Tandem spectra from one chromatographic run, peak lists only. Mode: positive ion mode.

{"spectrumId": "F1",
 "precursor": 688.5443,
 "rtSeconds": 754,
 "ms2": [[111.1189, 11], [125.0996, 15], [184.0774, 13], [251.2423, 11], [252.2731, 16], [266.2905, 15], [279.2809, 9], [294.2903, 9], [299.2616, 12], [311.2615, 60], [312.2652, 17], [313.2791, 17], [325.2787, 100], [326.2845, 46], [327.2869, 17], [337.2869, 10], [339.2982, 62], [340.2989, 21], [350.2527, 11], [364.2694, 17], [378.2823, 11], [379.2855, 10], [424.2881, 10], [497.2978, 12], [547.5259, 33], [548.5234, 10], [549.4959, 9], [551.5138, 20]]}

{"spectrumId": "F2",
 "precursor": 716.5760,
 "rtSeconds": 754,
 "ms2": [[184.0773, 100], [185.0808, 7], [186.0813, 3], [239.2436, 3], [265.2588, 4], [308.3031, 3], [337.2799, 3], [476.3257, 2], [575.5178, 3], [577.5316, 32], [578.5370, 13], [579.5356, 2]]}

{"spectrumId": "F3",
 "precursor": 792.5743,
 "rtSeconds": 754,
 "ms2": [[104.1109, 4], [125.0013, 4], [146.9839, 16], [157.1036, 4], [159.1207, 4], [184.0772, 100], [185.0813, 11], [265.2968, 3], [339.2941, 3], [341.3131, 5], [421.2840, 3], [604.5485, 2], [605.5668, 20], [606.5627, 15], [607.5751, 4], [623.4978, 3], [651.5503, 16], [652.5605, 7], [653.5493, 4], [729.5042, 4], [730.5142, 3], [731.5128, 5], [747.5005, 4], [780.5521, 3], [788.6220, 3], [789.5833, 3], [789.6385, 5], [790.6358, 3]]}

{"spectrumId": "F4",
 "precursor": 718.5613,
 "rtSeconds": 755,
 "ms2": [[95.0877, 3], [121.1036, 2], [123.1191, 3], [125.0029, 3], [184.0781, 100], [185.0823, 8], [239.2423, 3], [247.2475, 2], [248.2494, 3], [265.2592, 6], [308.3051, 5], [313.2807, 3], [339.3019, 3], [575.5251, 3], [577.5350, 58], [578.5376, 25], [579.5433, 5], [716.5693, 3]]}

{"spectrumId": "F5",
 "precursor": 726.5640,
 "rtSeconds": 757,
 "ms2": [[95.0889, 4], [109.1039, 5], [121.1051, 5], [133.1034, 4], [135.1212, 7], [137.1344, 5], [147.1198, 4], [149.1387, 4], [161.1373, 3], [163.1501, 3], [266.2885, 9], [267.2934, 4], [279.2756, 9], [280.2794, 5], [332.3036, 4], [337.2834, 53], [338.2867, 14], [339.2991, 4], [361.2825, 10], [363.2994, 100], [364.2726, 26], [364.3015, 26], [365.2740, 4], [365.3060, 4], [390.2845, 11], [391.2902, 4], [585.5380, 13], [586.5441, 5]]}

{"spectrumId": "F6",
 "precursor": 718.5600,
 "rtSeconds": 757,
 "ms2": [[109.1040, 3], [111.1203, 3], [123.1196, 3], [125.0023, 2], [135.1193, 4], [184.0778, 82], [185.0810, 4], [239.2420, 6], [265.2588, 7], [282.2865, 3], [308.3013, 7], [313.2825, 3], [339.2967, 5], [577.5351, 100], [578.5393, 47], [579.5422, 11], [580.5491, 3]]}

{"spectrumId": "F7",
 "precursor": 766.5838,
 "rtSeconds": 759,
 "ms2": [[107.0849, 2], [125.0019, 3], [135.1182, 4], [146.9851, 10], [184.0756, 100], [185.0773, 9], [186.0806, 2], [341.3091, 10], [342.3125, 3], [387.2948, 3], [577.5269, 5], [578.5308, 13], [579.5337, 4], [585.4984, 3], [586.4936, 2], [627.5416, 18], [628.5469, 6], [629.5526, 2], [709.4866, 3], [766.5812, 3]]}

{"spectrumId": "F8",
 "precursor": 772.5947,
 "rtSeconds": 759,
 "ms2": [[125.0005, 3], [131.0889, 3], [146.9831, 4], [184.0752, 100], [185.0801, 10], [264.2752, 4], [265.2695, 2], [341.3137, 2], [342.3065, 5], [499.2151, 2], [564.5135, 3], [568.3986, 2], [586.4912, 2], [627.3322, 2], [627.5403, 5], [628.5417, 13], [629.5536, 8], [631.5662, 2], [769.5712, 4], [772.5880, 7]]}

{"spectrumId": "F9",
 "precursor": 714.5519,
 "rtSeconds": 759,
 "ms2": [[105.0704, 3], [109.1040, 4], [121.1018, 5], [125.0014, 3], [135.1191, 3], [147.1188, 4], [149.1333, 3], [153.1299, 3], [166.0636, 3], [184.0760, 66], [185.0793, 3], [239.2396, 9], [247.2461, 6], [265.2571, 5], [280.3113, 4], [293.2859, 3], [308.2982, 9], [313.2807, 4], [337.2787, 22], [338.2786, 6], [339.2907, 7], [341.3126, 3], [378.2814, 5], [436.2906, 4], [573.5309, 3], [575.5085, 3], [577.5267, 100], [578.5251, 5]]}

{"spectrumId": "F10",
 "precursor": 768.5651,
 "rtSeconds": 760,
 "ms2": [[95.0868, 3], [97.1047, 3], [105.0743, 2], [117.0703, 2], [123.1183, 2], [125.0038, 3], [133.1023, 2], [146.9820, 6], [175.1533, 3], [184.0750, 100], [185.0793, 10], [203.1789, 6], [330.2884, 4], [341.3083, 22], [342.3149, 7], [361.2682, 3], [395.3183, 3], [563.5128, 3], [564.5027, 2], [578.5161, 3], [585.4938, 5], [627.5428, 28], [628.5439, 19], [629.5488, 5], [709.4866, 2], [710.4885, 2], [766.5821, 2], [768.5673, 7]]}

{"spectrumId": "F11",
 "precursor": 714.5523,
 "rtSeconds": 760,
 "ms2": [[95.0852, 5], [109.1027, 3], [111.1194, 3], [121.1045, 3], [123.1194, 3], [127.1115, 2], [135.1161, 4], [137.1329, 6], [149.1347, 3], [153.1284, 3], [163.1510, 5], [184.0753, 57], [219.2202, 3], [239.2404, 7], [247.2419, 4], [265.2559, 6], [280.2695, 3], [293.2846, 3], [308.3000, 6], [313.2705, 3], [325.2737, 4], [337.2768, 30], [338.2838, 4], [339.2900, 7], [378.2822, 5], [573.5303, 5], [577.5266, 100], [578.5225, 3]]}

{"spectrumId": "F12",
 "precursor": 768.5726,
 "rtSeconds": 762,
 "ms2": [[91.0577, 3], [95.0885, 4], [105.0728, 3], [109.1028, 3], [119.0885, 6], [125.0026, 4], [131.0893, 2], [133.1026, 3], [146.9844, 9], [147.1202, 5], [184.0771, 100], [185.0803, 7], [203.1838, 5], [267.2748, 5], [269.2291, 2], [310.3164, 4], [330.2843, 9], [341.3123, 33], [342.3160, 8], [361.2814, 3], [395.3244, 4], [396.3305, 3], [563.5204, 4], [585.5021, 3], [627.5500, 62], [628.5521, 30], [629.5546, 7], [768.5802, 5]]}

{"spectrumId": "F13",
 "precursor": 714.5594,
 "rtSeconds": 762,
 "ms2": [[95.0880, 5], [109.1026, 11], [121.1062, 6], [123.1187, 5], [135.1182, 8], [137.1360, 4], [155.0168, 4], [165.1684, 4], [184.0769, 55], [237.2350, 4], [239.2425, 7], [247.2426, 5], [263.2448, 4], [265.2571, 9], [280.3067, 5], [293.2936, 6], [306.2834, 4], [313.2785, 6], [325.2818, 5], [337.2800, 41], [338.2816, 12], [339.2929, 10], [340.3024, 4], [378.2832, 8], [379.2844, 4], [573.5382, 4], [577.5322, 100], [578.5361, 4]]}

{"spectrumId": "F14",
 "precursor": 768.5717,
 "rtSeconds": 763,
 "ms2": [[119.0894, 3], [123.0823, 3], [125.0017, 4], [131.0874, 6], [133.1038, 5], [146.9865, 5], [147.1216, 4], [164.0110, 4], [171.1214, 4], [175.1526, 3], [184.0776, 100], [185.0798, 10], [203.1848, 11], [204.1870, 5], [267.2713, 5], [269.2326, 6], [270.2310, 4], [287.2408, 4], [310.3133, 7], [330.2860, 7], [341.3127, 39], [342.3192, 18], [395.3213, 4], [585.4865, 3], [627.5479, 76], [628.5535, 36], [629.5544, 10], [768.5701, 4]]}

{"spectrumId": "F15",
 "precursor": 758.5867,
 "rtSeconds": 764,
 "ms2": [[124.9995, 6], [184.0768, 100], [185.0806, 11], [267.2753, 2], [339.2953, 4], [577.5325, 13], [755.4794, 2], [758.5839, 10]]}

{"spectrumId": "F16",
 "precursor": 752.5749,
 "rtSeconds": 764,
 "ms2": [[109.1009, 16], [135.1198, 16], [137.1325, 21], [145.1062, 12], [146.9845, 17], [158.0992, 16], [159.1156, 18], [163.1520, 21], [164.0111, 13], [183.1786, 12], [184.0754, 44], [185.0887, 11], [189.1342, 12], [271.2440, 13], [332.3063, 13], [339.3034, 16], [361.2843, 46], [361.3728, 12], [362.2889, 11], [363.2948, 100], [364.2995, 26], [373.3777, 14], [387.3007, 34], [390.2881, 12], [391.2847, 11], [439.3310, 13], [583.3391, 11], [611.5651, 14]]}

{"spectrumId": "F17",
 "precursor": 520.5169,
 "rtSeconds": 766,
 "ms2": [[129.1550, 4], [135.1183, 5], [167.1414, 5], [184.0743, 4], [197.8894, 5], [200.2396, 5], [203.8675, 5], [223.1724, 5], [229.1480, 5], [236.2432, 8], [240.2746, 5], [252.2744, 8], [255.2542, 4], [256.2632, 4], [262.9717, 5], [264.2722, 100], [265.2732, 13], [265.3089, 5], [267.0944, 4], [272.1539, 4], [282.2825, 16], [290.1699, 5], [351.1126, 4], [392.9367, 5], [398.0916, 4], [446.8337, 5], [475.3949, 4], [518.4313, 4]]}

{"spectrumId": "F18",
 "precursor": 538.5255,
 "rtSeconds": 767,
 "ms2": [[252.2727, 16], [253.2750, 3], [264.2726, 100], [265.2751, 18], [266.2775, 3], [282.2828, 14], [283.2874, 5], [520.5138, 5]]}

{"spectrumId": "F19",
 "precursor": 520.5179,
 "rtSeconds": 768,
 "ms2": [[184.0769, 2], [236.2415, 3], [252.2726, 18], [253.2750, 3], [256.2653, 4], [264.2726, 100], [265.2755, 26], [266.2813, 2], [282.2834, 19], [283.2869, 3], [502.5034, 5]]}

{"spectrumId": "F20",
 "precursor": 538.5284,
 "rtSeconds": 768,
 "ms2": [[252.2724, 12], [253.2757, 2], [264.2734, 100], [265.2760, 17], [282.2832, 15], [283.2880, 3], [520.5179, 2]]}

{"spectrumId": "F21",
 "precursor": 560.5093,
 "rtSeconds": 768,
 "ms2": [[121.0653, 4], [133.0951, 4], [140.1507, 5], [150.0868, 3], [171.0030, 4], [179.1427, 4], [237.1089, 3], [238.1507, 3], [242.1460, 3], [247.2547, 3], [260.9290, 4], [271.3379, 3], [280.2606, 3], [301.1274, 3], [313.1243, 3], [391.2407, 4], [435.3206, 3], [442.0235, 4], [452.7785, 4], [470.5537, 3], [492.5147, 4], [516.0688, 4], [536.3408, 3], [557.4661, 4], [557.5100, 3], [558.4069, 3], [558.5068, 3], [560.5106, 100]]}

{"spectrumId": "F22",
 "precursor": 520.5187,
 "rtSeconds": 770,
 "ms2": [[236.2400, 4], [252.2732, 15], [256.2657, 4], [264.2724, 100], [265.2769, 21], [266.2777, 4], [282.2833, 18], [283.2869, 5]]}

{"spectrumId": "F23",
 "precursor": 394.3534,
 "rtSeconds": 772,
 "ms2": [[134.0716, 8], [134.0979, 23], [149.0227, 7], [164.9288, 6], [166.0693, 8], [172.1202, 9], [181.9661, 7], [184.0744, 6], [198.9790, 10], [200.0263, 7], [213.0165, 6], [215.0697, 8], [217.1971, 8], [231.1327, 7], [249.1276, 8], [259.2207, 9], [272.1115, 7], [284.3019, 6], [290.1400, 8], [303.1525, 9], [305.1215, 8], [313.1774, 7], [321.0176, 7], [323.2725, 6], [349.1977, 7], [350.1828, 9], [392.8508, 7], [394.3526, 100]]}

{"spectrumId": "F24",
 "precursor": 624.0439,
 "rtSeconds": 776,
 "ms2": [[331.9588, 2], [351.9647, 2], [393.9762, 4], [415.9805, 2], [455.9938, 2], [476.0001, 4], [477.9969, 6], [540.0156, 13], [541.0168, 2], [558.0246, 4], [622.0403, 100], [624.0446, 2]]}

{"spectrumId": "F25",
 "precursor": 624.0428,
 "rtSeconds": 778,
 "ms2": [[331.9593, 3], [393.9774, 4], [413.9833, 3], [455.9951, 3], [476.0015, 3], [477.9967, 5], [540.0148, 13], [541.0151, 2], [558.0259, 4], [622.0403, 100], [624.0442, 2]]}

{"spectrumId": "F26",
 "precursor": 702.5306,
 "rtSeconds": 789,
 "ms2": [[59.9156, 10], [97.0959, 10], [99.0832, 9], [107.0816, 10], [121.0923, 9], [123.0399, 8], [123.1149, 10], [149.1297, 15], [150.1452, 10], [184.0709, 19], [205.1032, 10], [221.2246, 11], [239.2301, 10], [245.1819, 9], [248.2447, 15], [266.2773, 16], [267.2966, 9], [279.2629, 9], [284.2957, 16], [313.2664, 13], [314.2759, 9], [316.1357, 8], [339.2824, 100], [340.2873, 37], [341.2950, 9], [364.2541, 24], [366.2644, 8], [463.2881, 14]]}

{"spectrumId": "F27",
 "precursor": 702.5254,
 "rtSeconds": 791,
 "ms2": [[49.0676, 7], [95.0833, 7], [97.0961, 7], [105.0643, 7], [107.0828, 8], [109.1024, 7], [135.1152, 8], [137.1259, 7], [153.1252, 16], [191.1781, 11], [261.2556, 10], [265.1544, 8], [266.2726, 21], [279.2615, 23], [280.2591, 10], [284.2900, 8], [309.2789, 7], [311.2571, 10], [313.2650, 10], [314.2944, 8], [339.2800, 100], [340.2854, 17], [351.2849, 8], [364.2539, 9], [387.1621, 8], [438.2981, 8], [561.5238, 13], [562.5121, 9]]}

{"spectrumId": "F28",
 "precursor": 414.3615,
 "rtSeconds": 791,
 "ms2": [[93.0648, 5], [109.0998, 6], [116.0481, 5], [151.0709, 5], [154.0021, 7], [162.1259, 5], [163.1475, 6], [165.1236, 6], [167.0757, 5], [168.9953, 6], [175.0723, 5], [176.0653, 6], [177.0848, 6], [217.1119, 6], [231.2257, 6], [234.7696, 6], [246.1862, 6], [263.2256, 7], [279.9597, 5], [300.2258, 5], [301.1289, 6], [325.1666, 5], [366.2005, 7], [389.2653, 5], [398.3177, 7], [399.3539, 6], [412.3438, 7], [414.3623, 100]]}

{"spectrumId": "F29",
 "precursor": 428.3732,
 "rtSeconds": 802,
 "ms2": [[124.0830, 6], [160.0660, 3], [161.0886, 5], [172.1091, 6], [211.0638, 3], [219.0093, 3], [279.2530, 3], [296.1904, 5], [307.0991, 3], [307.1584, 3], [309.1787, 3], [311.1286, 5], [341.0677, 3], [362.3434, 4], [371.2513, 3], [371.2781, 3], [385.1554, 3], [385.2295, 3], [386.1508, 4], [390.3376, 4], [399.3310, 4], [409.9185, 3], [412.2797, 3], [412.3286, 3], [425.1901, 4], [426.2195, 5], [426.7408, 3], [428.3742, 100]]}

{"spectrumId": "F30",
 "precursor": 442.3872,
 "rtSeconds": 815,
 "ms2": [[101.0696, 9], [133.0788, 8], [137.0846, 7], [152.0576, 10], [209.1065, 9], [214.1145, 8], [220.0980, 8], [243.0835, 5], [254.2066, 7], [255.1455, 8], [262.1430, 10], [274.1366, 6], [306.9756, 7], [327.2211, 12], [330.1854, 7], [360.1314, 5], [370.1548, 8], [377.1361, 10], [378.2719, 7], [395.1651, 7], [395.1967, 6], [397.2502, 9], [398.2849, 12], [399.2376, 9], [416.7053, 7], [427.3589, 7], [440.0587, 6], [442.3878, 100]]}

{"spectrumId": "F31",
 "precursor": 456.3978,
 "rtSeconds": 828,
 "ms2": [[172.1042, 6], [216.0368, 5], [227.0717, 6], [228.8484, 8], [237.7927, 6], [272.1469, 6], [284.0463, 7], [304.9323, 6], [310.2416, 11], [321.1294, 6], [324.1464, 7], [327.0947, 6], [340.3112, 6], [343.1921, 6], [365.1933, 5], [366.3490, 9], [367.0836, 8], [393.1771, 8], [413.2360, 6], [413.4946, 5], [454.3170, 5], [454.3716, 6], [454.4144, 7], [456.3980, 100]]}

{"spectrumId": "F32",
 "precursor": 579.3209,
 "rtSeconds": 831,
 "ms2": [[175.0266, 9], [325.1347, 10], [329.0856, 8], [408.1723, 8], [425.0942, 9], [447.1890, 8], [449.0910, 6], [461.8340, 11], [477.3834, 5], [493.2214, 8], [537.2886, 6], [576.3942, 9], [576.5151, 6], [577.3301, 10], [577.4111, 6], [579.3259, 100]]}

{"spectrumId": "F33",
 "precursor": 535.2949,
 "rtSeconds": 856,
 "ms2": [[139.8844, 11], [224.1586, 10], [231.0797, 6], [243.0699, 11], [246.0540, 7], [271.0927, 5], [293.1707, 5], [310.2879, 10], [318.7797, 5], [344.1947, 9], [345.2798, 6], [373.1718, 6], [381.7798, 9], [430.2697, 7], [450.2122, 5], [478.3088, 6], [491.2806, 9], [496.7988, 10], [497.2464, 6], [532.3375, 5], [532.4241, 8], [532.6586, 8], [533.2498, 7], [533.3538, 24], [533.4525, 5], [535.2942, 100]]}

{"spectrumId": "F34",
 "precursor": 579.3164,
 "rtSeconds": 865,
 "ms2": [[116.0444, 10], [177.0634, 9], [207.9516, 6], [273.1647, 9], [283.1193, 5], [369.1466, 5], [385.2203, 6], [425.1225, 12], [431.3005, 6], [467.1497, 7], [494.2230, 8], [511.1799, 5], [527.2036, 6], [535.3035, 6], [575.3795, 8], [576.3762, 6], [577.3264, 7], [579.3193, 100]]}

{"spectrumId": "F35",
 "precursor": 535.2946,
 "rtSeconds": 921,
 "ms2": [[107.0795, 10], [111.1091, 12], [164.9092, 10], [170.0435, 14], [191.0596, 17], [206.9584, 9], [234.1963, 19], [241.1801, 15], [255.0426, 13], [259.1128, 9], [283.0661, 14], [283.9765, 9], [301.1853, 8], [315.1629, 8], [328.9779, 8], [329.2267, 8], [392.0349, 12], [395.1977, 8], [396.0714, 11], [409.1489, 9], [449.1881, 15], [454.6896, 11], [491.1219, 9], [507.2961, 8], [532.3511, 9], [532.4016, 10], [533.3373, 23], [535.2930, 100]]}

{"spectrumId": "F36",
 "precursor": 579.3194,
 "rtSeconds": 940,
 "ms2": [[149.0167, 8], [181.0564, 6], [185.0608, 7], [217.0619, 10], [269.0486, 7], [305.0482, 7], [305.1246, 7], [325.1970, 9], [327.2001, 8], [343.0902, 9], [348.1305, 8], [354.9581, 6], [365.1451, 9], [373.2073, 8], [375.2068, 7], [405.1672, 7], [425.1938, 9], [443.1264, 6], [453.2001, 8], [493.2179, 6], [513.1342, 6], [529.7645, 6], [532.3480, 7], [533.3483, 10], [553.9435, 9], [576.3994, 15], [577.3287, 6], [579.3218, 100]]}

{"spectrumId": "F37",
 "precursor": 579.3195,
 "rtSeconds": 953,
 "ms2": [[155.0256, 10], [170.0438, 5], [184.8822, 7], [221.1131, 7], [243.0952, 8], [261.1262, 7], [271.1063, 7], [299.1678, 10], [300.1898, 8], [307.1131, 5], [347.0334, 9], [352.2330, 6], [354.2279, 6], [373.2094, 8], [375.4068, 6], [387.0964, 7], [397.0222, 12], [421.1659, 9], [445.2417, 5], [467.3273, 10], [473.2068, 7], [533.3165, 9], [576.3926, 6], [577.3044, 8], [577.3613, 8], [579.3189, 100]]}

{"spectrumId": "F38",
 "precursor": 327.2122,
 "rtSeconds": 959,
 "ms2": [[115.9449, 13], [116.0512, 18], [117.9546, 11], [126.9628, 12], [130.9512, 10], [158.9940, 11], [165.1070, 12], [178.8653, 13], [192.8679, 18], [213.8823, 11], [214.2490, 10], [215.8782, 16], [216.8814, 12], [217.8726, 15], [220.8567, 21], [228.8989, 13], [231.8579, 11], [232.8494, 13], [233.8892, 23], [234.8858, 10], [235.9260, 10], [237.8748, 10], [243.8704, 26], [245.8649, 16], [287.1224, 12], [311.2394, 12], [325.1982, 27], [327.2104, 100]]}

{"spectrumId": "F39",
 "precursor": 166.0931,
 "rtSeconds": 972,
 "ms2": [[95.0601, 7], [106.9492, 8], [107.0191, 6], [107.0557, 7], [108.0745, 8], [109.0417, 5], [109.0791, 8], [120.0543, 6], [120.0766, 8], [121.0495, 8], [121.0737, 9], [123.0858, 8], [124.0843, 100], [125.0833, 13], [126.0893, 4], [128.9670, 5], [134.0776, 8], [147.0882, 8], [148.0733, 8], [149.0694, 9], [150.0547, 9], [152.0131, 8], [166.0925, 20]]}

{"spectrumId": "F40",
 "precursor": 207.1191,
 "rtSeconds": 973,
 "ms2": [[73.9254, 8], [75.0267, 5], [98.9559, 7], [106.0057, 9], [106.0651, 7], [107.0607, 6], [109.0334, 8], [120.0521, 6], [122.0663, 7], [123.0390, 7], [124.0852, 32], [125.0685, 23], [125.0913, 9], [126.9859, 5], [133.0691, 7], [135.9669, 6], [136.0852, 8], [146.0756, 8], [148.0541, 8], [148.0834, 100], [149.0679, 35], [150.0223, 6], [150.0624, 58], [151.0613, 8], [159.0855, 6], [162.0577, 8], [165.1084, 33], [166.0927, 23]]}

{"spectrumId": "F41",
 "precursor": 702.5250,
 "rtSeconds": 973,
 "ms2": [[49.0551, 3], [107.0821, 4], [111.1156, 4], [121.0989, 7], [135.1124, 7], [149.1278, 3], [163.1404, 2], [165.1603, 2], [265.2437, 6], [266.2772, 8], [267.2867, 5], [279.2595, 12], [280.2637, 6], [308.2887, 6], [311.2466, 4], [337.2643, 5], [339.2810, 100], [339.3288, 4], [340.2837, 17], [341.2820, 4], [364.2521, 18], [365.2585, 3], [390.2679, 4], [438.2906, 3], [561.5133, 8], [562.5106, 3], [563.5234, 3], [564.5403, 3]]}

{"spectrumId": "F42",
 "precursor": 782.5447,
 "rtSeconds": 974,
 "ms2": [[95.0826, 5], [135.1140, 4], [146.9775, 100], [147.9789, 2], [184.0676, 14], [207.9916, 6], [239.2299, 6], [265.2427, 5], [441.2221, 3], [467.2415, 5], [478.3144, 2], [504.3314, 2], [577.5016, 36], [578.5056, 12], [599.4843, 66], [600.4867, 26], [601.4892, 5], [723.4724, 56], [724.4750, 26], [725.4813, 5], [782.5458, 82]]}

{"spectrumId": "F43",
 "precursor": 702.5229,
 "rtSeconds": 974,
 "ms2": [[95.0836, 8], [109.0994, 6], [135.1124, 5], [149.1270, 5], [158.9578, 8], [164.0070, 4], [181.1622, 4], [184.0694, 15], [226.9454, 20], [265.2464, 8], [266.2767, 14], [279.2595, 14], [284.2856, 5], [285.2917, 4], [294.9296, 9], [311.2443, 6], [312.2614, 5], [313.2699, 8], [314.2671, 5], [337.2606, 7], [339.2797, 100], [340.2823, 36], [341.2910, 6], [364.2494, 20], [365.2523, 4], [392.2786, 5], [561.5090, 9], [563.5157, 6]]}

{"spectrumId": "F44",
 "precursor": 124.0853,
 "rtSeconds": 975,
 "ms2": [[84.9731, 8], [106.0616, 8], [107.0569, 13], [108.0627, 8], [109.0755, 12], [112.0496, 8], [122.0802, 5], [124.0859, 100]]}

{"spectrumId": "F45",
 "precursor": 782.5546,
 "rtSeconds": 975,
 "ms2": [[146.9790, 100], [164.9872, 3], [184.0695, 14], [207.9924, 2], [239.2309, 2], [265.2473, 3], [441.2274, 2], [467.2445, 7], [468.2474, 2], [478.3163, 2], [526.3164, 2], [577.5089, 31], [578.5122, 11], [579.5189, 4], [599.4894, 47], [600.4904, 23], [601.4984, 6], [723.4791, 49], [724.4832, 26], [725.4862, 6], [782.5526, 62]]}

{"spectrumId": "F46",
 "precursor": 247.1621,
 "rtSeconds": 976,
 "ms2": [[107.0584, 9], [124.0848, 100], [125.0875, 9], [148.0838, 32], [149.0855, 4], [165.1096, 17], [189.1104, 3], [206.1374, 2]]}

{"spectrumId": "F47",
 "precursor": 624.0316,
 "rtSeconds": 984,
 "ms2": [[393.9706, 3], [415.9689, 2], [455.9850, 3], [475.9912, 4], [477.9859, 5], [540.0052, 13], [558.0153, 6], [622.0283, 100], [624.0321, 2]]}

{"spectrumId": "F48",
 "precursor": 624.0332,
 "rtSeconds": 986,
 "ms2": [[393.9688, 3], [415.9719, 2], [455.9868, 3], [475.9928, 3], [477.9873, 6], [540.0049, 13], [541.0063, 2], [558.0139, 4], [622.0289, 100], [624.0314, 2]]}

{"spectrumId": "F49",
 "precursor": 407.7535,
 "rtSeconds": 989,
 "ms2": [[124.9995, 30], [157.0165, 19], [163.0138, 100], [165.0360, 20], [177.0051, 21], [180.9769, 20], [181.0216, 23], [184.0718, 29], [184.9832, 17], [185.0112, 21], [188.0113, 24], [214.9403, 20], [237.0519, 19], [240.0977, 23], [245.0895, 22], [252.9299, 16], [252.9520, 18], [307.1346, 21], [309.1569, 18], [311.1608, 18], [314.3467, 16], [333.1508, 32], [335.1642, 36], [337.1806, 52], [353.1776, 19], [354.1929, 17], [355.1935, 54], [356.1967, 24]]}

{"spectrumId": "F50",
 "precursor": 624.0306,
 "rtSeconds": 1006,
 "ms2": [[393.9684, 3], [413.9749, 2], [455.9857, 3], [475.9911, 3], [477.9867, 5], [540.0036, 13], [558.0132, 4], [622.0282, 100], [624.0298, 2]]}

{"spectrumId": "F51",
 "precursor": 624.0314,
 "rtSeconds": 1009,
 "ms2": [[331.9517, 2], [393.9684, 4], [413.9737, 2], [455.9850, 3], [475.9916, 3], [477.9874, 5], [540.0043, 12], [558.0133, 4], [622.0286, 100]]}

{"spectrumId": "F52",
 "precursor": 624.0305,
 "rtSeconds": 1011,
 "ms2": [[393.9687, 3], [455.9843, 2], [475.9911, 2], [477.9864, 5], [540.0039, 11], [558.0144, 4], [622.0282, 100], [624.0297, 2]]}

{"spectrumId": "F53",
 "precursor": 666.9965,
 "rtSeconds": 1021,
 "ms2": [[97.9262, 4], [267.9112, 4], [270.9260, 4], [289.9369, 4], [309.2287, 4], [313.1806, 5], [336.8077, 4], [337.7807, 4], [359.9239, 4], [360.9541, 5], [363.7427, 4], [386.8916, 4], [453.7290, 5], [477.9794, 10], [516.8749, 4], [522.2985, 4], [540.0005, 16], [540.1010, 4], [552.6505, 4], [582.0093, 5], [587.7759, 4], [602.0074, 12], [622.0245, 100], [622.1014, 4], [623.0302, 10], [624.0258, 10], [625.0294, 4], [651.3075, 4]]}

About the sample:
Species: Homo sapiens
Instrument: maXis
Study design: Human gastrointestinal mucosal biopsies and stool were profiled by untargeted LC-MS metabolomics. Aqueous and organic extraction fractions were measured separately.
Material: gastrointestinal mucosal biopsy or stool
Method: organic extract, maXis
Project: Human dataset
